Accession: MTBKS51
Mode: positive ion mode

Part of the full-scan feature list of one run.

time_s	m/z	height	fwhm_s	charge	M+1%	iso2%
279	341.147	4.2e1	5	-	-	-
280	111.019	6.1e1	65	-	-	-
280	311.125	5.8e1	4	-	-	-
280	538.239	4.7e1	3	-	-	-
280	341.140	4.4e1	4	-	-	-
282	219.100	6.7e1	4	-	-	-
282	783.311	7.2e1	4	1	51	-
283	102.014	4.5e1	53	-	-	-
284	374.145	6.6e1	3	-	-	-
284	110.019	3.4e1	45	-	-	-
285	111.983	3.4e1	19	-	-	-
287	441.134	6.4e1	3	-	-	-
287	436.180	4.6e1	3	-	-	-
288	325.105	3.4e1	5	-	-	-
289	355.118	5.6e1	4	-	-	-
293	350.008	1.3e2	5	-	-	-
293	379.042	1.3e2	3	-	-	-
293	1414.256	1.2e2	3	-	-	-
293	704.159	8.8e1	4	-	-	-
293	619.078	8.3e1	4	1	40	21
293	359.116	6.7e1	3	-	-	-
293	733.092	5.9e1	3	-	-	-
293	331.119	5.9e1	4	-	-	-
293	1399.246	5.6e1	3	-	-	-
293	803.140	4.8e1	3	-	-	-
293	1039.278	4.7e1	3	-	-	-
293	1080.181	4.4e1	4	-	-	-
293	356.073	3.5e1	3	-	-	-
294	1059.156	1.1e2	4	1	59	-
294	527.105	1.0e2	3	-	-	-
294	355.065	8.5e1	4	-	-	-
294	503.121	7.6e1	4	-	-	-
294	369.099	7.2e1	4	-	-	-
294	373.077	7.1e1	5	-	-	-
294	738.087	6.5e1	4	-	-	-
294	1413.254	6.4e1	3	-	-	-
294	351.014	6.4e1	5	-	-	-
294	1019.232	6.3e1	3	1	73	-
294	663.123	6.2e1	4	-	-	-
294	207.291	6.1e1	3	-	-	-
294	809.339	4.9e1	4	-	-	-
294	391.067	4.8e1	3	-	-	-
294	707.137	4.5e1	6	-	-	-
294	1083.176	3.8e1	4	-	-	-
294	1144.237	3.8e1	4	-	-	-
294	440.010	3.6e1	6	1	39	-
294	987.212	1.3e2	4	1	46	-
294	513.093	1.1e2	4	1	27	-
294	383.111	1.1e2	4	1	27	-
294	1073.172	1.0e2	3	-	-	-
294	545.129	7.7e1	4	-	-	-
294	531.106	6.7e1	5	-	-	-
294	739.092	5.9e1	4	-	-	-
294	326.061	5.6e1	4	-	-	-
294	650.140	5.1e1	5	-	-	-
294	357.078	4.5e1	4	-	-	-
294	176.045	4.4e1	5	-	-	-
294	696.164	3.9e1	9	-	-	-
294	731.150	3.8e1	2	-	-	-
295	589.113	5.3e1	4	-	-	-
295	471.177	4.6e1	3	-	-	-
295	229.977	6.4e1	7	-	-	-
295	825.312	3.4e1	4	-	-	-
296	365.170	4.6e1	3	-	-	-
297	186.962	4.5e1	7	-	-	-
297	251.185	4.3e1	8	-	-	-
297	132.048	4.1e1	3	-	-	-
298	733.085	8.0e1	5	-	-	-
298	529.032	6.1e1	4	-	-	-
298	890.104	5.5e1	5	-	-	-
298	254.086	5.4e1	5	-	-	-
298	416.135	5.0e1	4	-	-	-
298	207.418	9.0e1	3	-	-	-
298	342.090	7.4e1	4	-	-	-
298	739.078	7.2e1	3	-	-	-
298	1077.191	7.0e1	5	-	-	-
298	437.035	5.8e1	4	-	-	-
298	323.059	4.3e1	5	-	-	-
298	721.105	3.8e1	8	-	-	-
298	743.081	3.5e1	4	-	-	-
299	649.129	9.7e1	4	-	-	-
299	372.130	9.0e1	5	-	-	-
299	704.144	5.2e1	5	-	-	-
299	1128.066	4.1e1	4	1	85	-
300	386.143	3.8e1	5	-	-	-
300	141.963	5.3e1	4	-	-	-
303	176.111	3.9e1	4	-	-	-
303	141.959	7.8e1	10	-	-	-
304	182.192	8.9e1	4	-	-	-
305	182.189	9.0e1	5	-	-	-
305	154.991	3.9e1	25	-	-	-
307	186.958	8.8e1	15	-	-	-
307	191.144	7.5e1	5	-	-	-
308	133.102	5.8e1	5	-	-	-
310	130.966	6.7e1	8	-	-	-
312	238.092	1.1e2	3	1	19	-
312	488.068	5.9e1	2	-	-	-
312	522.021	5.2e1	6	-	-	-
312	578.181	4.7e1	4	-	-	-
312	944.240	4.7e1	4	-	-	-
312	998.160	3.8e1	4	1	94	92
312	901.165	3.6e1	3	-	-	-
312	400.143	1.2e2	6	-	-	-
312	927.212	9.3e1	4	1	33	41
312	464.107	8.7e1	5	-	-	-
312	864.281	7.1e1	3	-	-	-
312	502.054	6.2e1	4	-	-	-
312	658.141	5.2e1	4	-	-	-
313	420.060	1.1e2	5	1	30	-
313	496.095	9.2e1	4	-	-	-
313	738.114	6.5e1	4	-	-	-
313	871.212	6.0e1	3	1	51	39
313	107.086	4.6e1	5	-	-	-
313	863.242	4.6e1	5	-	-	-
313	865.262	3.7e1	4	-	-	-
313	366.144	3.5e1	5	-	-	-
313	517.026	5.0e1	3	-	-	-
314	406.131	6.2e1	5	1	23	-
314	440.065	5.5e1	4	-	-	-
314	172.114	4.3e1	3	-	-	-
314	238.096	9.8e1	6	-	-	-
315	188.112	1.1e2	7	-	-	-
316	102.014	3.6e1	6	-	-	-
319	747.324	5.6e1	5	-	-	-
320	839.339	7.4e1	6	-	-	-
320	647.131	4.6e1	5	-	-	-
321	823.338	5.5e1	4	1	56	-
321	840.336	3.6e1	7	-	-	-
325	154.993	3.4e1	3	-	-	-
325	592.177	1.1e2	5	1	47	-
325	1202.402	8.1e1	6	1	61	-
325	624.234	4.3e1	8	-	-	-
326	207.067	9.1e1	6	-	-	-
327	577.185	7.0e1	7	-	-	-
327	559.148	3.6e1	4	-	-	-
327	141.958	6.4e1	5	-	-	-
330	610.215	7.6e1	7	-	-	-
333	182.973	3.6e1	4	-	-	-
334	159.967	3.4e1	3	-	-	-
335	154.989	4.4e1	15	-	-	-
336	111.984	5.0e1	23	-	-	-
342	665.275	3.9e1	2	-	-	-
342	203.132	6.8e1	4	-	-	-
342	777.337	4.4e1	7	1	37	-
343	576.183	6.3e1	8	-	-	-
343	603.292	3.8e1	5	-	-	-
344	592.178	9.0e1	7	-	-	-
344	617.149	4.0e1	6	-	-	-
345	207.066	9.7e1	7	-	-	-
345	351.103	5.1e1	5	-	-	-
346	575.181	1.1e2	4	-	-	-
346	809.327	9.3e1	7	-	-	-
346	370.119	7.3e1	7	-	-	-
346	309.227	5.0e1	7	-	-	-
346	593.184	3.5e1	8	-	-	-
348	141.960	7.7e1	31	-	-	-
348	351.110	3.8e1	3	-	-	-
348	102.014	5.0e1	36	-	-	-
352	423.129	4.5e1	3	-	-	-
353	891.280	7.4e1	8	-	-	-
353	979.199	6.7e1	3	-	-	-
353	972.275	6.7e1	7	-	-	-
353	454.083	6.6e1	3	-	-	-
353	436.110	5.8e1	7	-	-	-
353	592.189	5.5e1	6	-	-	-
353	1011.170	3.9e1	6	-	-	-
353	526.133	3.6e1	2	-	-	-
353	894.307	3.3e1	5	-	-	-
354	766.142	1.3e2	7	1	43	-
354	502.085	8.5e1	9	-	-	-
354	170.100	6.1e1	7	-	-	-
354	899.251	1.1e2	6	1	38	-
354	892.311	9.5e1	7	-	-	-
354	516.071	8.9e1	6	-	-	-
354	186.131	6.5e1	7	-	-	-
354	1352.428	6.4e1	4	1	63	-
354	672.155	6.3e1	5	-	-	-
354	430.139	5.6e1	4	-	-	-
354	380.160	5.2e1	9	-	-	-
354	1354.398	4.8e1	5	-	-	-
354	415.169	4.3e1	6	-	-	-
354	1010.184	3.8e1	6	-	-	-
354	929.211	3.6e1	8	-	-	-
354	931.202	3.4e1	4	-	-	-
355	766.149	1.2e2	5	1	43	-
355	536.042	6.7e1	9	-	-	-
355	121.101	5.3e1	7	-	-	-
355	795.332	4.8e1	6	1	51	-
355	897.266	3.6e1	5	1	61	-
355	980.206	3.4e1	6	-	-	-
355	449.081	4.8e1	9	-	-	-
355	1028.196	4.3e1	6	-	-	-
355	837.366	3.4e1	7	1	50	-
356	474.163	4.5e1	6	-	-	-
356	453.081	9.5e1	8	-	-	-
356	380.152	4.4e1	5	-	-	-
356	592.196	3.5e1	5	-	-	-
357	420.143	7.6e1	4	-	-	-
357	1026.187	5.4e1	8	-	-	-
357	420.151	8.3e1	7	-	-	-
357	454.089	6.6e1	4	-	-	-
357	449.087	4.1e1	3	-	-	-
358	619.280	3.5e1	3	-	-	-
362	575.170	4.2e1	6	-	-	-
362	154.986	3.8e1	3	-	-	-
363	369.118	1.0e2	8	1	23	-
363	111.984	4.1e1	13	-	-	-
366	112.017	3.6e1	13	-	-	-
368	154.992	4.3e1	11	-	-	-
369	543.210	3.8e1	7	-	-	-
372	575.178	8.3e1	15	-	-	-
376	186.958	8.6e1	23	-	-	-
377	543.204	9.8e1	4	-	-	-
379	154.988	4.4e1	5	-	-	-
380	543.210	1.0e2	6	-	-	-
387	186.956	7.9e1	4	-	-	-
389	154.993	4.3e1	10	-	-	-
390	182.973	3.4e1	2	-	-	-
393	154.989	5.5e1	14	-	-	-
395	141.960	6.7e1	13	-	-	-
398	111.984	4.5e1	26	-	-	-
406	141.962	7.3e1	9	-	-	-
408	186.958	1.0e2	100	-	-	-
411	182.983	4.3e1	2	-	-	-
415	130.009	9.0e1	86	-	-	-
415	154.993	4.0e1	6	-	-	-
417	154.988	5.3e1	4	-	-	-
419	111.985	4.2e1	14	-	-	-
423	154.988	4.3e1	4	-	-	-
425	130.967	1.1e2	82	-	-	-
425	141.960	8.3e1	83	-	-	-
429	154.987	4.1e1	2	-	-	-
430	111.982	4.1e1	9	-	-	-
431	112.017	4.4e1	57	-	-	-
431	158.003	1.1e2	105	-	-	-
431	154.993	4.3e1	3	-	-	-
435	154.989	5.3e1	11	-	-	-
449	159.968	3.7e1	7	-	-	-
459	154.989	4.7e1	7	-	-	-
466	154.991	4.1e1	6	-	-	-
467	130.968	1.1e2	159	-	-	-
467	102.014	5.0e1	20	-	-	-
468	154.989	4.2e1	6	-	-	-
470	169.981	3.5e1	5	-	-	-
470	102.016	4.4e1	10	-	-	-
474	112.016	5.3e1	58	-	-	-
477	317.052	3.8e1	16	-	-	-
478	335.058	3.6e1	9	-	-	-
479	518.105	5.6e1	7	-	-	-
481	482.224	7.4e1	13	-	-	-
482	154.990	5.4e1	21	-	-	-
483	102.015	4.6e1	11	-	-	-
485	186.958	1.1e2	43	-	-	-
488	169.981	3.7e1	11	-	-	-
490	128.952	1.0e2	251	-	-	-
494	111.984	4.5e1	86	-	-	-
494	228.196	5.5e1	7	-	-	-
495	182.976	3.6e1	3	-	-	-
499	228.197	4.5e1	14	-	-	-
502	141.960	6.5e1	13	-	-	-
505	182.976	3.4e1	6	-	-	-
506	102.014	4.1e1	28	-	-	-
509	169.979	3.8e1	29	-	-	-
513	141.961	7.0e1	87	-	-	-
514	102.012	4.0e1	5	-	-	-
519	169.980	3.5e1	28	-	-	-
523	149.953	3.8e1	9	-	-	-
525	154.991	4.8e1	45	-	-	-
526	186.958	9.6e1	32	-	-	-
526	102.011	3.7e1	5	-	-	-
528	149.955	3.8e1	11	-	-	-
531	102.016	4.4e1	13	-	-	-
534	432.237	1.1e2	19	-	-	-
535	790.390	7.0e1	8	1	77	-
535	369.165	4.8e1	5	-	-	-
535	474.252	9.1e1	5	-	-	-
535	419.222	7.7e1	7	-	-	-
535	409.160	7.0e1	24	1	32	-
535	405.216	4.8e1	6	-	-	-
536	267.125	9.7e1	6	-	-	-
536	486.098	6.1e1	4	1	52	-
536	425.135	5.9e1	11	1	19	-
536	433.242	3.5e1	8	-	-	-
538	121.065	8.5e1	20	-	-	-
538	466.225	4.8e1	12	-	-	-
539	267.121	8.1e1	6	-	-	-
543	486.098	3.9e1	12	-	-	-
544	267.125	6.1e1	7	-	-	-
548	474.253	7.3e1	12	-	-	-
548	102.013	4.5e1	11	-	-	-
548	466.215	4.0e1	8	-	-	-
548	171.993	3.6e1	7	-	-	-
549	154.993	4.6e1	3	-	-	-
551	425.136	3.6e1	10	-	-	-
551	139.987	3.6e1	17	-	-	-
553	288.286	3.6e1	5	-	-	-
553	186.958	8.8e1	32	-	-	-
553	409.166	4.8e1	5	-	-	-
557	419.224	5.6e1	11	-	-	-
558	242.284	8.0e1	26	-	-	-
561	154.992	3.9e1	10	-	-	-
561	111.987	3.6e1	7	-	-	-
563	409.166	3.5e1	7	-	-	-
563	169.979	3.3e1	22	-	-	-
565	432.239	6.2e1	7	-	-	-
566	474.259	3.8e1	4	-	-	-
566	267.124	3.4e1	4	1	21	-
568	102.015	3.9e1	22	-	-	-
570	182.975	3.6e1	6	-	-	-
571	154.987	5.1e1	6	-	-	-
571	149.954	4.2e1	29	-	-	-
572	111.986	3.3e1	4	-	-	-
573	130.009	8.1e1	264	-	-	-
574	154.990	4.6e1	14	-	-	-
574	149.952	3.8e1	3	-	-	-
582	149.953	4.4e1	25	-	-	-
582	111.984	3.8e1	10	-	-	-
583	186.959	8.2e1	19	-	-	-
587	242.285	5.3e1	3	-	-	-
593	102.015	3.3e1	13	-	-	-
600	346.295	1.3e2	11	1	24	-
600	154.990	4.3e1	23	-	-	-
601	337.236	5.8e1	12	-	-	-
601	111.981	3.7e1	5	-	-	-
601	191.179	8.1e1	22	-	-	-
602	139.989	3.9e1	20	-	-	-
602	135.117	6.8e1	29	-	-	-
603	102.020	3.5e1	9	-	-	-
604	346.295	1.3e2	26	-	-	-
606	390.321	6.5e1	24	-	-	-
606	141.961	6.2e1	27	-	-	-
608	182.976	3.8e1	5	-	-	-
608	337.233	5.5e1	16	-	-	-
609	297.240	3.9e1	5	-	-	-
611	376.305	3.6e1	11	1	28	-
613	158.003	9.5e1	49	-	-	-
613	139.991	3.5e1	8	-	-	-
614	102.014	3.6e1	30	-	-	-
616	376.307	3.5e1	6	-	-	-
617	149.955	4.6e1	41	-	-	-
617	337.240	4.5e1	6	-	-	-
618	354.284	5.9e1	12	-	-	-
619	141.959	5.7e1	21	-	-	-
621	154.988	5.0e1	18	-	-	-
621	191.181	4.6e1	8	-	-	-
622	130.965	5.8e1	4	-	-	-
623	337.233	4.1e1	5	-	-	-
630	390.317	4.2e1	6	-	-	-
631	354.283	5.4e1	13	-	-	-
631	346.292	7.8e1	6	-	-	-
631	191.179	4.4e1	16	-	-	-
633	112.017	8.0e1	110	-	-	-
634	110.018	6.2e1	398	-	-	-
635	141.964	5.5e1	7	-	-	-
641	354.288	5.2e1	5	1	24	-
643	182.973	3.9e1	2	-	-	-
645	149.953	4.0e1	8	-	-	-
648	154.988	4.4e1	15	-	-	-
649	111.980	3.8e1	7	-	-	-
650	139.989	4.9e1	41	-	-	-
651	149.951	3.6e1	5	-	-	-
652	141.960	6.3e1	16	-	-	-
652	354.287	5.3e1	12	-	-	-
653	128.954	5.8e1	6	-	-	-
653	368.299	3.4e1	10	-	-	-
655	186.956	5.8e1	6	-	-	-
655	200.199	5.5e1	6	-	-	-
656	182.974	3.9e1	4	-	-	-
658	128.952	5.0e1	40	-	-	-
658	200.204	5.2e1	4	-	-	-
662	186.960	7.1e1	18	-	-	-
663	141.961	6.3e1	4	-	-	-
667	139.991	4.4e1	4	-	-	-
672	141.958	5.5e1	4	-	-	-
673	141.961	6.3e1	21	-	-	-
673	149.952	4.2e1	4	-	-	-
674	182.971	4.1e1	4	-	-	-
676	139.988	5.1e1	16	-	-	-
677	149.955	5.9e1	54	-	-	-
678	130.968	4.4e1	14	-	-	-
680	158.003	1.1e2	57	-	-	-
680	101.071	3.5e1	48	-	-	-
684	184.986	4.1e1	9	-	-	-
685	186.959	7.0e1	15	-	-	-
685	154.991	4.7e1	11	-	-	-
693	184.984	3.6e1	4	-	-	-
695	158.004	8.6e1	90	-	-	-
700	186.962	5.5e1	4	-	-	-
702	572.442	5.4e1	5	-	-	-
703	154.989	3.6e1	11	-	-	-
704	128.954	5.0e1	33	-	-	-
705	572.433	6.2e1	4	-	-	-
706	366.320	4.2e1	8	1	34	-
706	616.462	3.9e1	13	1	36	-
707	396.331	4.9e1	7	1	27	-
708	141.959	5.0e1	12	-	-	-
708	498.397	3.6e1	4	-	-	-
708	335.277	6.0e1	9	-	-	-
708	410.349	4.2e1	7	1	26	-
708	441.354	3.5e1	3	-	-	-
